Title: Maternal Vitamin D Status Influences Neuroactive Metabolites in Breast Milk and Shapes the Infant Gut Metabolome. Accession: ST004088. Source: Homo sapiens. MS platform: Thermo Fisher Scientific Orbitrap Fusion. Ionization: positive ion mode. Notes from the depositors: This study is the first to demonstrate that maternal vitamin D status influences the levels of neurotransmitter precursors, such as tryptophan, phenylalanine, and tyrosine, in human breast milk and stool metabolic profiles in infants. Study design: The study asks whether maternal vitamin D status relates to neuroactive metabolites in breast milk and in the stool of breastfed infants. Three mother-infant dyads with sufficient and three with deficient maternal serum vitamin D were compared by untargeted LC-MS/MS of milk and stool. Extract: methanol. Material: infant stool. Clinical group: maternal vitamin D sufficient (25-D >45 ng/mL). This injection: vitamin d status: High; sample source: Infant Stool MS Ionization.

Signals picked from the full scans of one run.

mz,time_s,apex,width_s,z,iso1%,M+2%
450.1835,249,3.2e4,35,-,-,-
371.3003,252,5.7e4,4,1,25,-
434.1956,252,5.8e4,12,-,-,-
436.2043,254,1.1e5,38,-,-,-
238.0934,255,4.8e4,23,-,-,-
371.3001,256,5.9e4,3,-,-,-
275.1237,257,2.4e4,27,-,-,-
437.1877,258,6.9e4,43,-,-,-
452.1991,258,2.2e4,37,-,-,-
535.2603,260,9.1e4,35,-,-,-
159.0288,261,4.1e4,22,-,-,-
402.2168,261,3.3e4,42,-,-,-
371.3005,261,5.6e4,6,-,-,-
129.0659,261,4.2e4,25,-,-,-
468.1940,262,3.1e4,43,-,-,-
536.2638,262,2.3e4,30,-,-,-
132.0656,263,2.4e4,31,-,-,-
147.0764,263,4.2e4,24,-,-,-
171.0288,264,2.3e4,39,-,-,-
480.1939,267,2.7e4,38,-,-,-
371.3005,267,7.0e4,12,-,-,-
176.0917,268,2.7e4,29,-,-,-
434.1700,271,3.1e4,19,-,-,-
171.1016,274,2.3e4,166,-,-,-
129.0546,284,1.3e5,17,-,-,-
371.3286,284,5.9e4,6,-,-,-
297.0573,285,2.6e4,23,-,-,-
297.0824,286,3.7e4,513,-,-,-
173.1648,286,2.4e4,31,-,-,-
497.1972,288,5.0e4,70,-,-,-
268.1040,288,3.8e4,19,-,-,-
217.1071,289,2.4e4,465,-,-,-
371.3005,291,6.2e4,12,-,-,-
371.3287,292,5.7e4,12,-,-,-
203.1390,292,3.7e4,26,-,-,-
129.0546,295,1.3e5,19,-,-,-
371.3289,297,5.2e4,5,-,-,-
445.1196,298,5.8e4,348,-,-,-
169.0347,298,2.5e4,273,-,-,-
208.0968,299,3.6e4,366,-,-,-
428.8909,301,2.4e4,209,-,-,-
199.1693,301,3.4e4,466,-,-,-
355.0699,302,2.4e4,360,-,-,-
277.1798,304,4.0e4,291,-,-,-
371.3006,307,7.0e4,14,1,22,-
403.3420,307,3.7e4,201,-,-,-
139.1118,308,3.7e4,455,-,-,-
371.2963,310,2.6e4,26,-,-,-
430.8879,311,4.4e4,341,-,-,-
169.1223,311,2.3e4,410,-,-,-
283.2631,312,4.6e4,429,-,-,-
248.0765,314,1.2e5,32,1,12,-
226.9750,316,5.7e4,27,-,-,-
371.3292,316,4.9e4,4,-,-,-
128.0536,318,3.3e4,25,-,-,-
115.0754,318,2.5e4,448,-,-,-
369.3516,320,2.7e4,19,-,-,-
371.3005,320,6.0e4,5,-,-,-
171.1016,321,2.4e4,80,-,-,-
129.0546,323,1.3e5,21,-,-,-
179.1067,324,2.2e4,418,-,-,-
233.1496,326,2.5e4,28,-,-,-
143.1179,329,2.3e4,26,-,-,-
163.9843,331,3.3e4,453,-,-,-
189.1234,331,1.4e5,28,-,-,-
259.0924,334,6.6e4,28,-,-,-
371.1009,339,5.8e4,292,-,-,-
371.3006,340,6.6e4,19,-,-,-
371.3349,342,2.8e4,2,-,-,-
197.1536,342,2.2e4,457,-,-,-
276.1077,346,1.2e5,29,-,-,-
294.1183,347,1.4e5,29,-,-,-
146.0812,347,3.8e4,34,-,-,-
109.1013,347,3.4e4,427,-,-,-
329.1455,348,2.9e4,25,-,-,-
235.0812,349,2.7e4,25,-,-,-
105.0700,350,3.6e4,26,-,-,-
153.1274,350,2.2e4,410,-,-,-
153.0546,351,4.0e4,32,-,-,-
217.0707,353,7.3e4,26,1,14,-
171.0652,353,3.8e4,34,-,-,-
371.3006,356,5.8e4,7,-,-,-
216.1424,358,2.7e4,91,-,-,-
371.3006,360,6.3e4,8,-,-,-
432.8849,364,3.2e4,413,-,-,-
136.9532,368,4.8e4,168,-,-,-
205.0859,369,2.6e4,470,-,-,-
371.3005,370,6.4e4,7,-,-,-
170.0812,375,2.5e4,28,-,-,-
164.9481,375,3.3e4,171,-,-,-
371.3366,379,3.4e4,7,-,-,-
161.9696,381,3.0e4,166,-,-,-
397.6686,381,2.5e4,37,-,-,-
181.1223,383,2.3e4,287,-,-,-
137.0458,385,4.1e4,34,-,-,-
184.9856,386,6.8e4,278,-,-,-
163.9403,386,6.0e4,241,-,-,-
118.9426,386,5.2e4,205,-,-,-
135.9454,386,3.4e4,169,-,-,-
269.0880,386,2.3e4,28,-,-,-
497.1972,389,3.1e4,32,-,-,-
371.3005,390,5.6e4,9,-,-,-
129.0546,392,1.3e5,92,-,-,-
371.3288,392,6.1e4,25,-,-,-
227.1278,395,2.6e4,457,-,-,-
159.9692,396,1.1e5,291,-,-,-
186.9810,396,2.7e4,167,-,-,-
371.3290,401,5.6e4,8,-,-,-
116.9719,402,3.1e4,294,-,-,-
162.1125,402,1.2e5,21,-,-,-
173.1172,402,3.5e4,289,-,-,-
171.1016,402,2.3e4,99,-,-,-
168.0550,404,2.2e4,219,-,-,-
214.9876,406,2.3e4,21,-,-,-
371.3005,407,6.0e4,5,-,-,-
258.1165,409,2.8e4,28,1,20,-
371.3003,410,6.0e4,4,-,-,-
371.3002,414,5.3e4,2,-,-,-
252.0900,415,4.5e4,22,-,-,-
217.0707,415,3.4e4,26,-,-,-
120.0831,416,2.4e4,4,-,-,-
199.0601,416,1.0e5,27,-,-,-
395.1414,416,9.4e4,28,-,-,-
120.0773,417,2.5e4,6,-,-,-
371.3006,418,4.8e4,6,-,-,-
166.0784,420,3.1e4,10,-,-,-
120.0780,423,4.8e4,3,-,-,-
400.1598,423,4.8e4,19,1,24,-
166.0928,425,3.2e4,2,-,-,-
166.0907,425,1.0e5,3,-,-,-
166.1120,425,2.4e4,5,-,-,-
166.0818,426,1.3e5,8,-,-,-
210.0761,427,9.4e4,21,1,14,-
166.0901,428,1.5e5,6,-,-,-
371.3284,428,7.0e4,7,-,-,-
166.0708,428,3.5e4,9,-,-,-
166.1007,428,2.6e4,7,-,-,-
118.0653,428,3.5e4,23,-,-,-
164.0708,429,3.3e4,22,-,-,-
182.0812,429,1.0e5,21,-,-,-
107.0493,429,4.0e4,24,-,-,-
536.3938,430,1.3e5,22,1,30,10
129.0547,430,1.1e5,4,-,-,-
167.0832,430,7.1e4,21,-,-,-
181.0594,430,3.5e4,24,-,-,-
131.0492,431,1.6e5,21,-,-,-
166.0819,431,1.1e5,6,-,-,-
121.0778,431,2.8e4,18,-,-,-
166.0903,432,1.3e5,7,-,-,-
120.0833,432,6.0e4,8,1,17,-
166.1020,433,3.2e4,3,-,-,-
166.0711,433,2.8e4,6,-,-,-
166.1126,433,2.4e4,6,-,-,-
182.0672,434,1.5e5,24,-,-,-
371.3289,434,6.1e4,31,-,-,-
198.0622,435,3.0e4,22,-,-,-
166.0906,441,7.0e4,5,-,-,-
371.3003,442,5.1e4,9,-,-,-
120.0782,442,2.7e4,5,-,-,-
166.0909,443,4.1e4,10,-,-,-
120.0833,443,2.3e4,7,-,-,-
204.0867,444,4.1e4,25,-,-,-
371.3005,448,5.1e4,8,1,27,-
371.3364,449,2.6e4,20,-,-,-
371.3006,453,6.3e4,10,-,-,-
137.0458,453,5.8e4,21,-,-,-
371.3288,457,6.3e4,10,-,-,-
371.3005,463,5.2e4,5,-,-,-
274.1761,463,1.6e5,20,1,14,-
187.1805,464,3.4e4,20,-,-,-
371.3362,466,2.7e4,22,-,-,-
577.2706,473,4.3e4,22,-,-,-
398.1702,478,2.3e4,18,2,29,-
129.0546,479,1.2e5,260,-,-,-
371.3007,479,6.5e4,11,1,23,-
231.1703,479,5.4e4,20,-,-,-
168.0291,480,1.6e5,29,-,-,-
279.1009,480,1.2e5,20,-,-,-
397.6685,481,5.0e4,23,-,-,-
139.0754,482,2.3e4,425,-,-,-
371.3289,488,4.4e4,10,-,-,-
371.3359,495,2.2e4,9,-,-,-
199.1441,498,3.8e4,12,1,15,-
371.3004,498,5.6e4,6,-,-,-
426.1360,498,4.6e4,17,1,21,-
100.0758,499,9.0e4,17,-,-,-
448.2042,499,2.6e4,23,-,-,-
414.1974,499,2.3e4,13,-,-,-
365.6477,499,6.2e4,14,-,-,-
592.2672,499,2.2e4,11,-,-,-
356.6611,500,4.0e4,14,-,-,-
371.3005,501,6.2e4,4,-,-,-
153.0407,501,2.3e4,16,-,-,-
591.7656,502,4.6e4,13,1,22,-
190.1074,503,7.2e4,19,1,10,-
371.3288,503,5.2e4,41,-,-,-
645.5580,503,5.1e4,12,-,-,-
627.2509,504,3.9e4,13,-,-,-
645.2236,505,7.5e4,13,1,30,-
645.8918,505,4.3e4,12,1,20,-
